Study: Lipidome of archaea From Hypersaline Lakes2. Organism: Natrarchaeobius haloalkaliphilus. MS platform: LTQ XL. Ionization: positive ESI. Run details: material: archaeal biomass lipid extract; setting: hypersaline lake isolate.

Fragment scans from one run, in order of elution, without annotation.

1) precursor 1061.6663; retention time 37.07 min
221.220 291
265.311 462
293.222 167
295.346 278
309.274 496
337.316 317
339.310 557
353.281 802
381.328 165
397.355 385
409.667 195
425.480 188
427.193 163
441.181 999
485.295 484
529.346 704
573.482 787
645.230 159
647.199 263
661.516 216
691.218 172
705.600 234
709.421 223
735.487 182
749.681 166
793.560 403
795.860 179
811.548 848
812.551 361
823.593 215
841.518 287
929.528 397
973.798 736
974.851 518
1017.645 544
1018.657 201

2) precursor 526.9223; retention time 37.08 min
133.173 169
177.186 163
195.143 34
199.206 183
207.783 144
221.168 255
243.233 121
252.242 41
265.236 140
273.769 226
295.744 92
309.213 74
313.271 166
317.940 43
319.749 138
320.358 56
341.771 290
353.422 67
357.277 176
363.865 185
375.461 30
384.260 46
386.029 116
393.385 30
397.286 31
406.242 764
406.943 240
407.978 39
414.808 999
415.459 360
483.136 175
503.297 82
504.842 173
505.617 58
518.406 103
520.467 28

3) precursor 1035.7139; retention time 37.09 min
265.066 592
307.133 221
309.348 634
313.384 674
353.341 557
357.376 999
358.333 273
381.144 174
397.376 588
441.417 905
485.373 357
529.289 697
533.167 228
573.448 663
577.217 258
594.883 222
617.380 568
618.575 204
639.616 309
661.854 241
665.323 517
705.358 301
723.741 476
727.671 406
771.633 541
797.693 220
811.700 625
815.684 350
816.601 298
841.518 359
859.784 220
903.884 528
947.673 573
948.776 218
991.753 576
992.817 235

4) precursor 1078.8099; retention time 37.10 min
221.180 18
265.226 46
309.193 58
339.281 50
353.395 45
383.240 42
397.362 48
441.291 40
442.352 14
485.367 46
529.324 24
559.363 22
573.338 27
574.497 13
603.492 16
617.437 22
661.502 16
705.467 17
736.375 14
753.689 17
793.550 12
797.275 12
811.450 50
812.410 12
823.489 11
867.510 14
885.780 11
911.612 11
973.633 22
1017.736 37
1018.701 19
1043.511 13
1059.661 72
1061.130 121
1061.739 999
1062.714 505

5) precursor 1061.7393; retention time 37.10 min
221.221 216
265.295 398
293.267 185
295.303 459
309.162 362
339.293 457
353.183 423
354.399 163
383.422 527
397.350 448
441.286 456
469.944 237
485.500 217
487.572 213
529.435 397
557.389 137
559.428 183
573.306 174
604.490 144
617.296 390
621.511 206
647.659 211
648.686 139
661.505 354
733.444 140
753.434 155
779.351 136
797.692 142
811.552 999
841.817 222
929.825 161
955.643 158
973.624 184
974.765 170
1017.598 353
1018.743 173

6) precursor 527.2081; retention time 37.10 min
133.148 125
177.222 140
207.847 97
221.191 212
265.277 95
273.769 151
287.191 34
295.737 93
309.179 57
313.382 125
314.367 22
317.914 27
319.900 151
341.737 211
353.304 46
357.287 117
362.254 34
363.776 100
364.424 27
384.243 47
385.653 95
386.324 33
392.904 28
397.297 28
406.280 579
407.031 236
407.984 36
415.019 999
415.990 90
483.206 106
503.368 57
504.895 132
508.872 24
518.277 130
519.070 45
520.521 31

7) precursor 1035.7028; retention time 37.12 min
221.159 355
223.269 147
265.204 395
309.200 609
313.333 240
353.243 459
357.367 999
358.341 163
397.357 357
399.260 129
425.312 150
441.211 230
443.493 177
445.196 149
485.434 300
529.362 608
533.442 154
573.429 401
574.382 154
617.401 417
619.407 168
661.395 316
665.574 162
705.612 256
723.537 140
749.576 201
753.457 185
793.440 270
811.635 747
812.430 183
859.648 320
903.652 220
904.620 133
947.707 478
948.963 188
991.299 205

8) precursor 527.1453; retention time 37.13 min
117.156 27
133.177 112
177.100 121
199.150 73
221.246 215
243.275 115
265.194 90
273.891 173
287.271 29
295.717 69
309.269 60
311.664 19
313.356 100
319.777 110
331.142 16
341.962 342
353.323 57
357.246 159
358.326 26
364.012 167
385.920 140
397.123 35
406.256 599
407.012 195
407.958 37
414.984 999
415.917 25
459.392 14
474.270 18
476.431 20
483.163 151
503.411 55
505.136 130
505.868 23
518.477 68
520.484 15

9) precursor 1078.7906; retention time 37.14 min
221.157 18
265.224 47
309.302 65
339.272 52
353.235 42
383.312 54
397.330 58
441.314 43
485.410 37
515.654 14
529.426 34
559.444 15
573.479 33
601.476 15
603.426 18
617.464 19
647.480 12
661.424 24
705.426 16
709.678 13
749.499 15
811.623 54
812.643 14
823.678 14
885.492 13
911.373 12
955.868 15
973.624 20
974.805 12
1017.785 36
1059.793 81
1061.181 135
1061.817 999
1062.711 605
1075.883 16
1076.808 12

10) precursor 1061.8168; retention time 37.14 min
267.301 220
283.137 206
295.319 205
309.277 485
337.217 296
339.322 780
353.211 362
383.185 502
397.392 378
399.467 283
441.472 778
485.503 366
529.214 645
559.450 182
573.493 621
603.659 246
617.383 380
661.431 239
705.531 286
709.637 253
723.542 204
735.567 526
779.524 200
797.586 198
798.634 301
811.582 999
812.576 212
823.394 399
841.677 349
867.577 252
885.839 197
929.651 224
973.836 748
974.898 244
1017.937 666
1018.767 619

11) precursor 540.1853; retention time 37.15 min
111.132 11
133.087 92
229.784 200
243.133 81
243.898 15
251.851 168
252.873 11
265.173 59
266.222 12
309.308 33
317.934 27
332.947 30
339.292 55
353.180 22
354.831 122
362.429 12
371.458 10
376.784 54
383.422 49
384.363 30
393.003 14
397.431 44
399.447 14
406.498 745
407.379 20
415.023 999
416.018 104
442.803 11
473.946 11
476.353 13
496.082 55
515.483 10
518.235 74
520.510 55
521.537 12
531.415 28

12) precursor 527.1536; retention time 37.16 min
133.051 112
177.149 104
229.738 155
243.182 87
251.816 149
265.070 88
265.713 17
273.708 112
274.344 23
287.085 16
309.170 74
313.329 81
314.332 17
319.924 91
341.942 300
353.174 45
357.359 131
358.329 25
362.245 28
363.839 88
375.342 27
384.343 16
385.699 88
386.434 26
393.292 16
397.257 24
407.462 16
408.174 22
414.981 999
415.947 50
482.879 72
483.551 47
503.495 40
505.046 115
518.379 58
519.084 39

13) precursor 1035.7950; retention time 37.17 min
265.295 539
267.285 143
269.180 161
309.315 736
311.378 296
313.380 561
353.230 732
355.251 336
357.417 991
397.243 445
401.146 333
441.447 641
485.378 428
487.387 216
529.474 735
573.455 319
577.458 279
601.395 119
617.385 476
639.586 334
661.508 503
665.401 177
683.310 228
705.346 206
709.591 175
727.553 150
753.651 159
793.700 121
811.567 999
841.403 210
860.779 195
903.859 301
929.731 156
947.714 689
991.759 708
1017.618 176

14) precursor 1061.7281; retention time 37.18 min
219.232 180
265.226 736
283.261 172
339.422 325
353.402 642
365.285 200
381.167 201
383.109 837
384.440 211
397.429 696
441.404 614
443.383 213
485.292 366
529.403 526
559.721 409
573.519 631
574.537 276
601.665 200
603.694 284
617.371 404
621.701 312
661.479 662
705.340 757
710.015 351
754.879 286
779.431 327
811.604 711
812.752 216
821.730 186
823.386 190
841.666 171
867.428 242
929.880 770
973.664 999
974.624 374
1017.823 899

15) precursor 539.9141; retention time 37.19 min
155.115 16
177.211 100
199.168 94
199.785 17
221.165 168
221.928 41
239.241 16
251.839 188
265.286 97
273.819 215
287.107 24
309.322 42
317.659 30
332.738 26
353.289 49
354.806 93
376.817 68
383.399 59
384.391 17
392.796 24
397.244 31
398.214 16
399.167 51
406.455 763
414.783 999
415.502 412
445.384 15
462.527 16
476.425 33
496.010 101
503.613 18
517.894 52
518.631 50
520.333 62
521.437 15
531.535 18

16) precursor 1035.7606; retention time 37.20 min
219.115 161
221.241 142
265.242 786
309.371 555
310.308 132
311.342 255
313.215 547
351.311 166
353.332 691
357.281 999
397.336 457
399.339 181
441.381 309
485.454 436
489.380 137
529.515 348
530.735 155
551.468 149
573.424 522
574.430 132
617.439 342
639.311 138
683.519 448
705.549 365
727.441 178
749.478 198
753.436 159
771.813 136
811.554 312
812.534 285
903.770 223
929.495 128
947.700 708
948.666 138
991.626 255
992.966 187

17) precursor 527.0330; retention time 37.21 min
133.160 150
161.180 21
177.126 145
195.207 23
221.239 249
239.140 17
243.286 100
252.295 40
265.185 106
273.797 155
287.234 26
295.731 49
309.263 39
313.350 140
319.849 133
331.293 20
341.971 314
342.903 17
353.312 65
357.364 104
364.000 115
384.916 26
385.792 96
392.656 32
397.279 39
406.435 751
414.920 999
415.932 41
419.458 19
436.437 18
474.038 23
483.085 147
503.433 89
504.843 130
505.566 36
518.534 43

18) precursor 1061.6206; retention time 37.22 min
265.159 656
309.355 594
352.662 330
353.300 999
397.364 568
425.319 199
441.390 575
469.049 180
469.672 171
471.350 140
485.356 430
513.532 273
515.521 195
529.532 277
559.678 248
573.302 473
601.653 173
603.463 155
617.102 251
647.626 185
661.519 431
691.231 169
709.564 307
723.531 209
753.620 362
793.924 165
811.624 557
812.478 370
841.740 232
911.687 223
929.851 420
955.584 172
973.527 537
974.580 150
1017.079 167
1017.782 235

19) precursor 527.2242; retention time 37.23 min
133.110 134
177.175 132
195.221 20
207.767 108
221.200 177
221.978 39
229.808 180
243.251 115
251.794 165
265.234 91
287.309 27
295.823 66
309.242 52
313.299 107
317.816 40
319.924 125
341.930 298
342.950 20
353.253 51
357.290 136
358.420 26
362.212 35
363.696 107
384.300 46
385.850 131
397.375 26
415.033 999
415.984 80
474.515 27
480.446 21
482.855 92
503.398 48
505.040 183
509.412 28
517.853 48
520.521 21

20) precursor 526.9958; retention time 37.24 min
133.154 166
155.173 25
177.157 139
199.105 91
207.813 107
221.142 218
221.767 32
243.223 111
252.269 28
273.864 194
309.246 61
311.387 26
313.334 119
319.779 123
342.084 410
353.350 85
357.324 180
362.202 28
363.866 212
385.691 113
386.367 30
397.438 24
401.133 28
406.291 710
406.991 252
408.166 30
414.817 999
419.505 41
429.792 44
482.961 97
483.668 94
503.507 104
504.876 137
505.537 29
518.523 61
520.478 32

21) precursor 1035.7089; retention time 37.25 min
221.242 213
239.266 223
267.276 214
309.382 435
313.293 654
337.217 157
353.302 948
357.224 988
358.264 299
397.393 961
398.339 300
399.367 331
401.150 215
441.414 777
485.491 503
529.282 501
530.419 156
573.398 783
577.148 305
617.288 499
661.432 188
683.426 191
705.481 159
723.527 161
727.713 148
728.808 200
771.203 175
811.711 999
812.587 248
842.576 153
859.740 516
929.503 276
947.804 973
948.661 243
991.681 727
992.825 239

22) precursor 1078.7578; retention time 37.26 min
221.253 14
265.141 35
309.324 52
339.132 55
353.201 51
383.420 43
397.316 50
399.403 12
441.258 40
471.486 15
485.408 39
529.518 44
559.698 12
573.286 26
617.389 37
647.411 16
661.404 16
705.437 19
709.587 12
735.411 18
779.535 12
811.651 45
812.622 20
841.490 12
867.472 13
929.782 14
955.734 12
973.656 33
1017.887 13
1018.827 13
1059.698 100
1061.087 138
1061.784 999
1062.746 574
1076.015 33
1077.092 23

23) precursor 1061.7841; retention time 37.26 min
265.137 454
309.342 500
311.382 352
339.316 943
351.161 195
353.387 599
383.292 824
397.312 873
425.662 286
441.339 580
485.422 280
515.584 424
529.324 526
573.374 425
617.501 640
647.481 202
661.491 439
691.486 515
705.509 338
709.759 276
723.609 404
735.771 424
749.354 206
753.775 314
793.716 227
811.597 999
867.602 446
885.737 206
911.959 327
929.677 322
930.720 264
953.930 251
973.755 636
974.864 320
1017.840 495
1018.782 446

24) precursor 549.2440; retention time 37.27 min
273.699 10
317.837 12
415.028 100
416.054 13
531.462 10
539.596 172
540.211 999
541.134 172
542.365 12

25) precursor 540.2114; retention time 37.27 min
177.170 71
221.258 170
228.824 17
229.749 214
243.121 65
243.817 15
252.287 24
265.193 76
273.842 120
309.270 41
317.709 18
339.379 58
353.288 54
354.941 97
362.241 20
370.912 21
377.005 39
383.252 52
384.416 43
392.709 16
397.099 21
398.699 43
399.356 33
401.434 18
406.492 522
407.359 33
414.960 999
415.975 58
445.424 15
495.902 29
496.685 15
503.426 19
517.768 44
518.585 30
520.298 52
531.374 26

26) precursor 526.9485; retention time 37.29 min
177.139 187
195.153 29
199.135 78
207.783 118
221.220 307
229.741 274
243.215 103
252.223 59
265.282 113
273.714 214
287.193 35
295.756 75
309.290 52
313.346 151
319.700 187
341.766 290
342.414 59
353.299 46
357.275 142
358.376 30
363.855 263
375.464 36
385.920 154
397.244 48
406.327 830
407.134 319
414.797 999
415.448 455
419.461 39
476.317 31
483.258 212
503.409 121
505.047 204
517.250 28
518.354 69
520.506 48

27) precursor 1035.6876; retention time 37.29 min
221.144 175
265.253 567
267.211 168
309.369 527
311.266 183
351.377 152
353.348 338
357.398 999
397.380 451
399.322 202
441.380 373
445.401 177
485.407 363
486.216 243
489.144 180
529.398 761
530.388 155
573.394 759
595.551 251
617.509 304
621.558 277
661.414 209
665.440 327
705.670 284
709.387 370
723.480 170
727.669 169
797.580 172
811.636 522
859.583 428
903.655 222
904.758 151
929.296 248
947.849 663
991.704 822
992.579 358

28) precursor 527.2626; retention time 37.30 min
133.098 180
161.195 30
177.101 175
195.190 27
199.221 139
221.235 313
251.835 229
265.150 121
265.782 30
273.836 215
287.199 31
295.821 65
309.234 81
313.325 143
317.777 39
319.950 147
341.941 445
342.908 42
353.277 62
357.276 159
363.977 211
386.004 82
397.302 50
406.409 999
414.801 997
419.378 38
482.946 110
483.670 41
489.245 24
503.516 84
504.815 138
505.659 93
509.273 31
517.155 28
518.475 185
520.316 46

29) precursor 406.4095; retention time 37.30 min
89.001 126
133.134 364
155.191 77
177.180 274
195.230 34
199.130 302
200.048 62
221.228 999
222.273 49
243.267 546
244.250 11
265.154 335
265.831 98
266.880 22
287.097 19
309.280 137
310.381 21
318.656 40
341.270 19
353.437 65
362.426 311
363.338 18
363.973 40
372.289 15
384.330 136
385.213 53

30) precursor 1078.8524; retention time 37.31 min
221.251 15
265.274 34
275.238 16
309.202 45
311.305 11
339.295 38
353.429 38
381.454 12
383.209 24
397.247 37
441.341 34
485.400 41
515.375 14
529.413 29
559.380 12
573.453 20
603.747 11
617.500 21
618.558 10
647.204 10
661.531 26
691.024 20
691.674 14
705.532 12
811.579 25
812.671 23
929.425 13
973.762 14
1017.720 22
1018.833 18
1059.638 109
1061.597 999
1062.756 502
1075.935 13
1076.715 14

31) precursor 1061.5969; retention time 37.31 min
265.169 430
295.345 247
309.240 507
310.361 207
353.380 660
355.205 254
381.423 311
383.286 999
384.387 233
397.281 495
425.370 245
441.365 702
471.550 237
485.389 507
529.368 544
559.467 265
603.637 478
617.192 224
645.765 261
647.608 241
661.568 428
691.566 282
723.667 270
753.706 415
779.642 280
811.596 947
812.680 271
821.514 228
911.580 218
929.706 294
955.683 232
973.676 744
1015.700 467
1017.031 260
1017.690 793
1018.918 371

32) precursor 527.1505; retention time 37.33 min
117.149 27
177.104 146
199.248 151
221.246 285
243.279 117
265.213 131
273.696 167
295.682 64
296.324 28
309.020 75
317.744 40
319.769 147
341.957 377
353.327 59
357.263 178
358.408 34
363.893 212
371.029 29
375.370 39
384.226 33
385.876 176
392.455 28
397.262 35
406.269 726
407.010 229
407.856 25
414.820 999
415.490 337
429.691 24
460.904 28
482.913 112
483.666 72
503.441 103
504.866 190
505.581 96
518.481 123

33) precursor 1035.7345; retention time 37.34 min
221.248 229
265.323 427
309.164 840
327.055 141
353.320 475
356.760 388
357.412 746
358.393 172
397.411 682
441.300 616
445.223 171
485.464 415
486.262 214
489.277 141
529.421 746
533.482 171
573.413 452
617.374 560
661.532 260
665.300 322
683.525 223
705.529 344
709.432 203
727.634 240
753.507 217
771.744 133
811.671 602
812.581 312
815.592 246
816.826 236
859.546 170
903.617 136
947.717 609
948.755 170
991.614 999
992.985 148

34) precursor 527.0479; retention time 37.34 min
133.133 117
177.164 110
221.270 263
229.772 186
243.158 88
251.816 165
265.044 90
265.855 34
269.280 26
273.817 158
287.186 25
295.720 63
309.168 50
313.379 120
314.290 29
317.828 29
319.697 83
341.976 280
353.382 35
357.299 99
362.298 30
364.047 145
384.245 47
385.197 28
386.110 112
397.299 25
406.487 837
415.026 999
415.966 69
482.884 81
483.586 39
503.476 73
504.808 86
505.456 24
517.922 61
518.747 86

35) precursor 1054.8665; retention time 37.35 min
221.224 21
265.215 36
309.325 36
311.260 11
313.265 45
353.356 35
357.251 55
397.278 42
441.349 27
485.357 39
529.327 29
530.306 12
573.390 23
577.459 15
617.468 32
621.382 17
661.473 15
705.513 12
709.385 13
723.503 12
753.422 11
811.605 42
812.629 15
947.825 23
948.823 11
991.600 22
992.729 11
1035.728 999
1036.734 552
1037.741 160
1038.707 40

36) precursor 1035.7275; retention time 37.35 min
221.085 238
265.212 736
309.323 649
311.376 215
313.232 774
353.309 999
355.379 172
357.401 679
397.412 402
441.353 804
485.301 468
529.260 525
533.263 173
573.524 539
577.276 325
617.482 255
621.452 202
661.418 561
665.510 172
683.623 218
705.477 326
709.425 238
723.427 220
794.621 168
811.527 791
812.614 348
815.718 306
841.543 185
859.694 180
885.740 222
903.702 300
929.421 200
947.744 775
948.736 296
991.936 914
992.819 294

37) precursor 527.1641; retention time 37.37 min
133.125 160
199.160 104
221.162 239
221.827 54
252.284 39
265.183 80
274.339 26
295.706 51
309.340 53
313.278 122
314.335 23
317.679 32
319.886 138
342.005 290
342.874 28
353.219 52
357.367 104
362.180 35
375.348 39
385.860 113
392.650 24
397.383 36
406.483 666
407.457 88
415.000 999
415.869 47
419.709 32
429.715 24
436.438 19
474.551 32
476.387 22
483.085 118
503.415 53
505.252 81
518.348 63
520.593 26

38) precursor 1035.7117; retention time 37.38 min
221.263 271
265.212 531
311.232 169
313.286 483
337.214 161
353.245 543
355.392 174
357.381 999
397.389 582
398.421 142
399.466 148
441.384 648
485.388 366
488.946 137
529.361 545
573.269 300
617.425 258
639.608 143
661.688 210
683.721 133
705.486 216
723.428 261
727.553 160
749.541 124
754.491 120
771.703 127
793.784 157
811.645 702
815.826 130
859.758 318
903.891 222
904.733 233
947.748 385
948.591 243
991.693 570
992.885 353

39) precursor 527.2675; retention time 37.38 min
133.163 217
177.167 148
199.130 115
221.190 296
251.715 169
265.288 137
273.830 209
287.216 30
295.710 98
309.202 84
319.763 114
327.344 27
341.776 356
353.257 52
357.155 154
358.330 35
363.949 217
375.387 39
384.249 75
386.000 130
393.138 32
397.318 68
406.275 727
406.981 330
407.867 37
414.812 999
415.492 537
419.425 42
483.108 171
503.334 105
504.882 141
505.546 83
518.012 36
518.723 177
519.882 39
520.632 38

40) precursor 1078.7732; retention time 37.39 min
265.277 63
275.308 17
309.250 51
339.407 69
353.323 45
381.378 14
383.326 45
384.388 15
397.261 49
441.409 48
443.317 12
485.364 44
515.571 13
529.457 49
559.448 15
573.468 37
617.361 26
661.657 33
665.662 14
691.454 11
705.428 27
779.573 15
797.540 12
811.639 56
812.533 13
823.402 21
867.377 13
973.758 22
1017.798 29
1018.723 14
1059.584 190
1061.206 247
1061.837 999
1062.870 533
1076.129 42
1076.998 15
